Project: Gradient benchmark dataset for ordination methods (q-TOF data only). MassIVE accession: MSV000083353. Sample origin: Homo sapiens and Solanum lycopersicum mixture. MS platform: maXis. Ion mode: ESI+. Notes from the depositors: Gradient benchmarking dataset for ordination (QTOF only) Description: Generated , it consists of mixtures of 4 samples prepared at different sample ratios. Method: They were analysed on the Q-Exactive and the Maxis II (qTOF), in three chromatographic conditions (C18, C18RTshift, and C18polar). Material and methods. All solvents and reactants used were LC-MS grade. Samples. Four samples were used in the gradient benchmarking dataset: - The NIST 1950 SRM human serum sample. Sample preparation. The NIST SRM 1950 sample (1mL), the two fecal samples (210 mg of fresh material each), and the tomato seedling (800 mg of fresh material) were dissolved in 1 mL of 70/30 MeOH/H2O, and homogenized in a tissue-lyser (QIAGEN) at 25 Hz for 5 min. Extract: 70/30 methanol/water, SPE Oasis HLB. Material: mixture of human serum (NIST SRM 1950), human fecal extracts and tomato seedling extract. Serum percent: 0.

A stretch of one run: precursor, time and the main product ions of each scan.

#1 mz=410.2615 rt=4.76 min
98.0971 5
98.9812 6
175.1446 5
177.0893 4
238.2527 100
239.2591 18
256.2626 13
257.2601 4
275.1986 3
339.2133 6

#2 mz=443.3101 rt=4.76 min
95.0836 17
98.9808 14
109.0996 17
123.0780 17
149.0956 17
151.0733 25
155.0066 14
191.1069 29
299.2572 100
300.2618 52

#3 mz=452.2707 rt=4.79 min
135.1153 15
137.0594 18
163.1454 16
177.0922 18
215.1781 27
311.2597 97
357.2780 100
358.2822 31
431.2462 22
449.2547 38

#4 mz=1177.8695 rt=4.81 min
339.2679 6
357.2780 100
358.2816 25
375.2885 16
376.2924 4
785.5919 9
786.5950 5

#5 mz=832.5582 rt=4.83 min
155.0087 5
216.0636 4
268.2614 6
299.2571 100
300.2606 19
379.2225 8
422.2657 21
423.2707 5
440.2766 56
441.2792 14

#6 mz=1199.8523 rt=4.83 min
413.2653 20
414.2696 5
415.2818 100
416.2846 24
433.2917 11
434.2939 3
807.5735 7
808.5781 5

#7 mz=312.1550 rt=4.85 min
103.0522 8
131.0480 13
141.0685 78
142.0715 10
169.0637 100
170.0677 11
197.0585 31
199.0748 22
227.0693 35
228.0729 5

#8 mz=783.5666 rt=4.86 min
215.1784 4
337.2517 37
338.2547 8
339.2674 7
355.2628 100
356.2661 28
357.2779 89
358.2812 22
373.2729 46
374.2769 13

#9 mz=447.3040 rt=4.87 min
133.0983 34
147.1172 31
159.1153 30
173.1310 55
187.1467 52
279.2096 29
297.2213 60
315.2318 100
411.2879 92
429.3003 80

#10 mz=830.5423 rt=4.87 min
155.0088 5
216.0620 6
268.2624 7
299.2577 100
300.2601 15
379.2236 10
422.2667 24
423.2669 3
440.2767 55
441.2772 11

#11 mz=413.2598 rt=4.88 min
105.0671 53
121.1019 59
133.1019 55
145.1001 60
159.1186 56
161.1313 52
211.1506 70
215.1790 93
227.1828 51
355.2606 100

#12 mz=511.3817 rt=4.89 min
137.1058 100
138.1064 8
162.1118 8
229.1564 8
321.2568 14
339.2678 25
457.3576 9
475.3741 29
476.3676 12
493.3804 16

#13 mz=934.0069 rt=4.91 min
129.1011 14
171.1128 8
187.1067 100
188.1092 14
371.1371 34
456.2303 9
484.2255 34
499.2941 8
597.3066 15
598.3148 8

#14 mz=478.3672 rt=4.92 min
104.1054 99
132.1002 23
149.1008 8
151.0732 8
165.0899 32
189.1276 5
205.1165 9
215.1937 5
432.2515 5
478.3727 100

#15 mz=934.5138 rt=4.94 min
187.1081 94
274.0837 20
343.1431 25
371.1366 91
372.1364 17
456.2266 30
484.2230 100
485.2241 24
597.3053 44
598.3092 16

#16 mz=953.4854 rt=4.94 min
183.1494 10
274.0842 10
334.1379 100
335.1468 12
343.1432 14
371.1378 29
456.2258 9
484.2187 16
644.0059 8
953.4965 50

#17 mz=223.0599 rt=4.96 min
103.0493 18
155.9788 26
169.0356 67
171.0171 23
190.9971 94
192.0007 36
207.0293 95
209.0119 100
211.0042 19
214.9851 17

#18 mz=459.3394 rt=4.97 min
177.1629 100
189.1607 22
195.0019 38
219.1704 25
299.2585 52
308.9452 21
395.3274 26
419.2146 87
435.1842 26
459.3434 26

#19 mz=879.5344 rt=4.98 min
216.0637 5
268.2627 7
299.2575 100
300.2606 20
379.2244 12
422.2661 23
423.2695 4
440.2764 64
441.2799 11

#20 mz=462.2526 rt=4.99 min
151.0745 9
165.0901 8
190.9598 9
195.0036 21
299.2578 69
300.2587 12
308.9455 12
401.2043 13
419.2172 100
420.2166 20

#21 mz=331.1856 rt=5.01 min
173.0588 23
183.0806 12
191.1068 23
197.0941 22
215.1064 100
225.1261 32
229.1215 21
243.1376 25
267.1741 39
285.1838 38

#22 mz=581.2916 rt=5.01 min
123.1141 10
133.1015 12
161.1337 20
163.1473 17
175.1486 17
245.2258 71
246.2265 19
263.2364 100
264.2409 30
337.2730 36

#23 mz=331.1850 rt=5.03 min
173.0594 21
191.1057 28
197.0950 25
215.1060 100
216.1095 16
225.1264 29
229.1222 19
243.1375 19
267.1729 27
285.1840 40

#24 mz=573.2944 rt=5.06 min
98.9827 9
109.0995 3
155.0076 17
173.0215 5
239.2321 6
261.0375 3
313.2739 100
314.2781 34

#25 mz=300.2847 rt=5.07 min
95.0843 10
97.1015 13
160.1012 14
252.2679 56
262.2555 18
264.2673 55
265.2717 10
270.2792 8
282.2771 100
283.2794 10

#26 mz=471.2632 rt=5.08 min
95.0828 6
98.9831 8
133.1000 5
155.0087 15
165.0912 4
175.1446 4
177.1651 4
225.2229 10
299.2577 100
300.2596 16

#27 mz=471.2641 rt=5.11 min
107.0835 13
133.1019 19
159.1132 19
173.1320 14
177.1613 21
187.1445 18
201.1638 29
203.1777 26
299.2583 100
300.2639 26

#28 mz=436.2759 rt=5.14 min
95.0833 17
98.9828 8
109.0981 10
173.0241 8
264.2675 100
265.2693 19
282.2784 36
283.2856 12
362.2408 10
436.2793 10

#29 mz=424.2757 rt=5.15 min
121.0627 7
149.0907 8
159.0936 7
173.1283 10
252.2679 100
253.2764 12
256.2683 6
270.2784 16
322.3114 37
424.2774 7

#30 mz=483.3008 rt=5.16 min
165.0887 10
166.0922 15
173.0149 9
191.1089 11
233.1563 9
311.2590 81
312.2665 11
333.2383 35
334.2421 8
483.3076 100

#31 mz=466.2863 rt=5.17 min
98.9826 6
107.0829 6
151.0732 32
155.0093 25
191.1044 20
205.1194 7
294.2789 8
311.2572 9
325.2730 100
326.2769 24

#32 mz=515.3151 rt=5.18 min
107.0843 20
121.0999 16
135.1147 28
159.1151 17
163.1473 17
173.1313 26
243.2091 26
261.2195 100
262.2235 21
335.2567 24

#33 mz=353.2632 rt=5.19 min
93.0696 68
95.0834 100
107.0837 88
109.0993 64
121.0997 65
131.0822 60
133.0990 43
135.1158 60
149.1313 61
261.2195 97

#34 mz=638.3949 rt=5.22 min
134.0598 100
135.0621 7
152.0698 63
183.0647 7
239.2363 9
282.9760 7
300.9922 8
313.2738 21
314.2727 9
595.2465 14

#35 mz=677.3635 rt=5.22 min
123.1155 1
153.0582 1
162.0686 2
341.2620 2
365.1038 3
421.1350 1
515.3188 12
516.3214 4
517.3354 2
677.3727 100

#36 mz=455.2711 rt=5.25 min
98.9826 33
109.1007 10
155.0098 100
173.1310 12
187.1484 12
189.1648 13
191.1791 16
201.1634 20
203.1796 12
219.1775 15

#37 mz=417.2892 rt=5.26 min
106.0481 37
116.0336 19
121.0975 10
135.1145 10
145.0593 100
163.0713 17
219.2078 10
237.2191 53
238.2248 8
266.2454 43

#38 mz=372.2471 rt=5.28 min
123.0419 100
131.0484 29
137.0219 19
149.0571 25
149.0916 11
161.0572 12
163.0710 12
175.0744 13
240.2727 10
372.2489 10

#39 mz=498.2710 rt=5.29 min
137.1322 10
155.0094 26
165.0904 14
173.0185 13
179.0685 15
313.2736 100
314.2770 23
325.2760 12
326.2658 14
337.2675 10

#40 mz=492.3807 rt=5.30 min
93.0674 5
104.1052 100
105.1101 8
132.0993 28
165.0884 22
172.9554 7
243.2122 5
419.1801 5
437.1966 13
492.3867 80

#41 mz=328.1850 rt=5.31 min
103.0526 49
104.0530 6
131.0469 100
132.0517 8
152.1058 11
161.0584 14
167.1280 6
169.1041 4
185.0593 6
203.1058 4

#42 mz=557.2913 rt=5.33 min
95.0836 11
109.0996 9
137.1316 5
191.0001 6
221.2281 6
239.2364 53
240.2398 9
257.2473 14
313.2727 100
314.2761 21

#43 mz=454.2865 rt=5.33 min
95.0835 4
98.9829 3
109.0997 5
155.0091 10
239.2349 6
257.2477 9
282.2797 7
313.2725 100
314.2761 20

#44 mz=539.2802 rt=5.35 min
95.0835 12
109.0267 23
127.0389 18
132.9937 13
172.9899 13
191.0010 24
209.0109 12
239.2345 17
313.2778 19
537.3062 100

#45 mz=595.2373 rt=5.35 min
201.0079 10
264.9667 27
282.9776 44
284.9776 10
300.9885 75
313.2072 14
331.2154 22
375.0279 14
387.2435 11
595.2431 100

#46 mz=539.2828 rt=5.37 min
109.0274 7
109.0988 5
111.0427 7
127.0381 4
132.9942 4
172.9913 5
191.0019 6
239.2376 10
313.2734 9
537.3015 100

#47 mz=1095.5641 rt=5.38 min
190.9988 5
209.0129 5
239.2367 31
240.2395 5
313.2729 12
537.3026 34
538.3080 8
539.2891 100
540.2903 28
541.2886 10

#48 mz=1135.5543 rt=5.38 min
155.0677 4
249.0032 6
313.2781 7
331.2863 4
341.0445 6
353.2653 100
354.2706 18
579.2795 99
580.2889 33
581.2774 8

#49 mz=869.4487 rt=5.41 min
300.1531 3
300.9897 5
595.2454 100
596.2529 27
597.2496 10
613.2615 20
614.2649 5

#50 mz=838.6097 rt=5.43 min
114.0903 3
147.1185 2
161.1302 3
255.2100 16
262.2290 2
501.3480 3
595.2521 2
695.4935 2
820.5964 3
838.6202 100

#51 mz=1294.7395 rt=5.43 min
155.0465 38
155.0668 100
255.2117 50
273.2189 36
398.3472 91
405.2610 32
416.3525 93
417.3558 52
423.2763 46
838.6126 51

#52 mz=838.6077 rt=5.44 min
114.0883 3
147.1122 3
161.1323 7
255.2103 19
256.2117 5
261.2183 5
499.3758 2
820.6066 6
821.6171 3
838.6195 100

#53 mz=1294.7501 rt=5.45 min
155.0694 100
162.0600 24
173.0826 27
261.2272 23
398.3446 23
406.2697 30
416.3446 100
417.3553 24
423.2806 28
838.6060 42

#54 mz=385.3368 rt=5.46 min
84.0795 100
85.0845 20
109.1033 11
123.1205 9
129.1042 15
130.0849 86
147.1121 49
149.1375 12
322.3056 8
385.3401 18

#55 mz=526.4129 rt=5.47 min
114.0919 10
130.0853 100
256.2617 10
322.3103 88
323.3114 10
348.3251 12
367.3333 19
368.3261 11
385.3413 100
386.3436 42

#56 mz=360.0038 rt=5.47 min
86.0942 45
105.0332 20
123.0415 100
123.1204 16
133.0635 23
145.0662 16
161.0919 17
201.1248 18
321.2148 18
339.2214 17

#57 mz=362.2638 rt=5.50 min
86.0948 37
110.0730 29
123.0411 100
124.0428 69
148.0867 34
203.1835 36
207.0173 30
261.1112 28
337.2018 38
339.2155 52

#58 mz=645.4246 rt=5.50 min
203.0520 100
204.0544 5
465.3698 34
466.3668 11
645.4330 63

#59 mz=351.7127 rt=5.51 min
116.9845 55
119.0863 40
134.1051 26
134.9960 39
158.9948 100
161.1304 57
177.0045 82
265.2641 36
277.1054 24
309.2934 74

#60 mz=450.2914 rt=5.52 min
98.9825 8
135.0804 7
151.0747 6
165.0886 18
278.2828 100
279.2856 23
296.2949 24
297.2957 7
313.2728 9
348.3249 12

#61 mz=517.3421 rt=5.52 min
162.1135 5
197.0767 5
298.1313 5
351.2491 7
352.2494 5
354.2119 4
474.3341 5
514.3568 4
515.3361 39
517.3483 100

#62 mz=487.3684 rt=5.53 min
149.0998 4
155.0093 10
165.0882 7
253.1938 4
313.2174 4
313.2745 44
314.2824 11
469.3619 3
485.3116 8
487.3735 100

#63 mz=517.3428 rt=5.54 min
162.1119 12
184.0689 4
323.2589 5
325.2769 4
351.2417 7
352.2624 5
499.3263 7
515.2607 4
515.3354 44
517.3483 100

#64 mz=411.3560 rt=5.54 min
105.0702 7
149.0949 100
150.0973 10
174.1001 6
175.1113 24
189.1277 61
190.1300 9
203.1434 6
228.9831 7
240.2703 7

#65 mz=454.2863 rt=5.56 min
155.0093 4
239.2362 3
282.2786 18
283.2819 4
313.2727 100
314.2762 21

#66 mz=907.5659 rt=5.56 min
216.0628 6
282.2772 7
313.2729 100
314.2766 19
393.2400 10
436.2815 26
437.2852 5
454.2923 73
455.2954 17

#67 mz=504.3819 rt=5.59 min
104.1059 100
105.1082 9
132.0994 29
215.0844 3
268.2992 6
338.2719 4
501.3564 41
502.3574 20
504.3873 88

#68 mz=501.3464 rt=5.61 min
104.1055 70
121.1016 8
203.0714 20
218.9936 15
234.9886 17
317.1732 9
337.2715 100
338.2837 8
449.2110 9
499.3721 59

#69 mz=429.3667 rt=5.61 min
95.0835 8
107.0861 11
133.1003 6
147.1163 6
149.0944 100
150.0982 16
161.1317 11
174.1037 7
175.1099 17
189.1258 79

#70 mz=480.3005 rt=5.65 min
97.0988 4
109.1007 5
135.1144 5
137.0970 4
165.0899 100
166.0933 19
205.1231 8
265.2523 4
339.2895 48
340.2907 15

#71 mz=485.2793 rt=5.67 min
98.9823 7
155.0092 12
173.0193 6
239.2360 4
313.2739 100
314.2761 16

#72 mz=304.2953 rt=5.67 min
91.0524 74
92.0549 15
109.1016 5
133.0977 3
172.9550 4
190.9591 6
192.9606 4
212.2366 100
213.2395 15
246.9823 4

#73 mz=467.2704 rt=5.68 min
149.0953 100
150.0965 9
155.0101 9
174.1031 5
175.1108 15
189.1264 97
190.1316 19
203.1421 14
313.2718 10
411.3636 6

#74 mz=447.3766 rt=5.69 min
149.0950 100
150.1007 11
174.1031 5
175.1089 16
176.1153 6
189.1261 78
190.1303 15
203.1420 19
204.1451 5
411.3594 7

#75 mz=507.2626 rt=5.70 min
109.0983 6
149.0925 9
176.9900 42
195.0022 100
269.0408 18
313.2714 70
314.2773 28
415.2156 12
433.2306 6
505.3797 16

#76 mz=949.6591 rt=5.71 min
149.0933 8
155.0086 7
189.1267 15
313.2730 100
314.2737 21
339.2828 8
411.3657 11
449.2059 6
449.2620 8
487.3780 34

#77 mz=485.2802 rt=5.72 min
95.0839 4
109.1014 3
155.0089 10
173.0228 7
239.2363 5
257.2468 4
313.2731 100
314.2766 24

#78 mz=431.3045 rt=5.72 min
116.0332 10
145.0600 16
149.0948 100
150.0980 15
175.1077 9
189.1257 38
190.1308 10
203.1403 8
255.2113 8
397.3113 12

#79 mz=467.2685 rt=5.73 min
98.9819 8
149.0955 100
150.0987 9
155.0083 21
163.1076 8
175.1116 17
189.1260 99
190.1303 14
203.1454 14
313.2737 46

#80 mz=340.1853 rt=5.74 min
103.0527 45
112.0743 79
131.0473 100
138.0922 31
161.0602 44
162.0629 7
164.1060 56
178.1163 8
179.1286 37
340.1832 12

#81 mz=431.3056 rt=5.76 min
106.0478 39
116.0337 29
145.0599 100
149.0952 62
163.0709 19
189.1268 33
190.1295 11
233.2247 16
251.2372 22
280.2628 39

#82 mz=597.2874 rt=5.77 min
135.0437 17
169.0633 17
199.0743 13
201.0535 100
202.0579 15
227.0704 67
228.0728 11
286.1437 85
287.1477 18
312.1607 24

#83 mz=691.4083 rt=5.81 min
123.0415 6
149.1278 4
189.1613 5
217.1565 5
257.1509 100
258.1557 18
275.1617 10
357.1557 3
357.2009 64
358.2072 18

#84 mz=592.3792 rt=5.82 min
157.0974 8
158.0810 6
182.0917 14
199.1186 21
200.1036 8
217.1291 100
218.1331 7
261.0950 8
286.1473 5
320.1365 13

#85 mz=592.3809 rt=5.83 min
157.0965 10
158.0798 9
182.0918 18
199.1183 21
200.1033 4
217.1289 100
218.1312 11
261.0927 6
320.1386 7
592.3889 50

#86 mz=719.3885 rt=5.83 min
175.1173 2
185.0343 2
251.1225 3
469.2032 8
469.2802 2
470.2038 4
491.2620 23
492.2090 2
492.2697 4
719.3953 100

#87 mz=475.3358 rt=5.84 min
105.0686 10
109.0991 17
147.1167 12
149.0987 10
149.1326 13
165.0907 100
177.0913 16
203.1109 19
205.1217 22
460.3532 16

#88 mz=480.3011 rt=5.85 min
95.0840 4
121.1003 6
155.0103 4
165.0902 75
166.0929 8
265.2526 4
308.2948 19
309.2952 5
339.2882 100
340.2916 21

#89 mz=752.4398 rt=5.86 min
162.0200 14
165.0904 30
179.0482 49
205.1209 4
233.0576 19
291.0616 4
308.0907 100
309.0931 9
310.0896 5
427.3556 7

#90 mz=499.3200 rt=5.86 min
165.0948 27
184.0732 46
337.2709 100
339.2897 39
415.3141 37
459.2479 80
469.3673 55
470.3686 25
475.2139 37
497.3560 25

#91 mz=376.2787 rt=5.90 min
107.0474 8
109.0990 4
123.0424 100
124.0448 8
137.0589 4
145.0634 5
149.0602 11
163.0743 17
303.1953 8
376.2829 21

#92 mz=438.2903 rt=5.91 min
155.0097 7
266.2834 100
267.2870 19
284.2951 25
285.2975 4
364.2605 7
420.2878 4
438.2946 4

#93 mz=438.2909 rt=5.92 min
155.0096 6
266.2837 100
267.2857 18
284.2932 19
285.2968 4
364.2598 4
438.2971 4

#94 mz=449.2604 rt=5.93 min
93.0684 15
95.0849 13
112.9980 27
121.1014 10
149.0943 36
169.0256 11
189.1246 23
322.3132 16
337.2736 100
338.2777 24

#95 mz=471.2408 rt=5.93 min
98.9833 41
134.9808 10
155.0094 100
157.0085 4
161.1317 6
173.0195 7
187.1476 5
337.2733 17
469.3162 4
471.2374 6

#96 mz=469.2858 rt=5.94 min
98.9830 32
134.9799 6
149.0959 10
150.1002 5
155.0098 100
173.0210 5
189.1276 10
190.1306 6
327.2867 5
337.2710 9

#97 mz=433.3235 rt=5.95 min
147.1165 32
161.1315 51
175.1485 24
189.1635 43
255.2119 45
273.2214 100
283.2386 37
289.2165 81
301.2566 22
433.3297 27

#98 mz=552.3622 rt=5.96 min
151.0479 9
151.0744 100
165.0883 11
177.0890 23
191.1040 29
205.1223 18
219.1375 11
413.3407 13
451.2148 10
473.3463 12

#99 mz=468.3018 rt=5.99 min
98.9830 32
149.0943 22
155.0098 85
175.1460 13
189.1263 30
189.1632 16
201.1643 18
296.2929 16
327.2883 100
328.2935 17

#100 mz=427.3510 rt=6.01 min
107.0845 35
147.1146 30
149.0941 100
161.1320 32
175.1472 41
187.1475 35
189.1283 31
189.1633 31
201.1631 48
205.1599 39

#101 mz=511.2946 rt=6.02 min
95.0837 4
97.0993 3
98.9828 11
135.1158 3
155.0092 12
173.0173 5
265.2541 5
339.2893 100
340.2933 24

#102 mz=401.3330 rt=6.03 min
119.0833 8
121.0995 7
145.1009 8
147.1157 8
149.0953 100
150.1006 14
157.0993 8
189.1234 14
201.1642 7
383.3321 15

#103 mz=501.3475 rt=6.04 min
109.1026 1
111.0751 1
204.9746 2
220.1464 2
337.2737 2
443.2505 4
469.3677 3
483.3466 2
499.3740 16
501.3529 100

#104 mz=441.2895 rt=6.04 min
121.1002 13
137.0579 18
149.0962 14
149.1325 15
159.1149 19
165.0899 20
189.1629 20
201.1649 12
367.2951 11
441.2959 100

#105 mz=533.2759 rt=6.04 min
135.1176 11
176.9927 75
195.0017 100
269.0360 22
339.2887 99
340.2946 22
379.2810 17
441.2354 16
459.2407 14
531.3701 10

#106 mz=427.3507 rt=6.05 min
109.0993 10
133.0974 10
149.0957 100
161.1375 10
165.0907 20
175.1104 13
189.1250 58
189.1611 10
190.1332 11
201.1622 12

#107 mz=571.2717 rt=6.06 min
112.0742 32
192.1021 68
201.0536 53
310.1427 59
336.1601 39
338.1386 47
373.1074 58
458.1954 33
486.1917 100
487.1942 30

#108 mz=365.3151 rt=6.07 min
155.0851 38
169.1009 47
170.1096 37
171.1143 47
196.1248 59
211.1478 100
237.1666 35
252.1841 37
283.2426 59
309.2554 33

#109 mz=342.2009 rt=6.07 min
112.0738 13
131.0478 13
135.0427 100
136.0460 11
138.0904 21
157.0625 7
161.0570 13
199.1106 12
229.1227 10
342.2013 18

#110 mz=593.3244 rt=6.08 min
180.1010 40
181.1040 4
301.1540 100
302.1569 19
308.1247 7
466.2345 4

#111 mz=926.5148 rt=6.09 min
171.1134 23
343.1429 25
371.1352 83
456.2277 29
484.2213 100
485.2272 33
597.3097 52
598.3126 19
668.3431 27
739.3793 20

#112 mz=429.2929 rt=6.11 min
149.0945 27
165.1293 22
229.1573 30
267.1723 47
285.1848 31
297.2180 24
315.2303 37
393.2794 37
411.2870 100
412.2939 19

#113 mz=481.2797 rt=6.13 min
98.9829 31
149.0966 25
155.0099 83
165.0914 100
166.0932 16
184.0717 15
191.1042 18
203.1069 18
205.1228 23
339.2879 13

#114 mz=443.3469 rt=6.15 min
109.1004 20
135.1147 16
149.0988 20
165.0904 100
166.0921 19
191.1013 13
203.1047 37
205.1190 13
231.1326 16
443.3532 14

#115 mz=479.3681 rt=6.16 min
149.0982 11
155.0098 15
165.0905 100
166.0943 17
177.0883 15
191.1067 11
203.1061 18
205.1208 29
231.1385 11
425.3369 10

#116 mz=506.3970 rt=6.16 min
104.1052 56
105.1092 7
132.1005 19
503.3617 4
506.4041 100

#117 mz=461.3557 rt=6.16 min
107.0856 11
109.1000 9
123.1158 13
165.0891 100
175.1125 9
177.0934 10
203.1028 11
205.1229 12
217.1221 13
231.1321 9

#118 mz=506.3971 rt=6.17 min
104.1053 68
105.1081 5
132.1005 21
506.4034 100
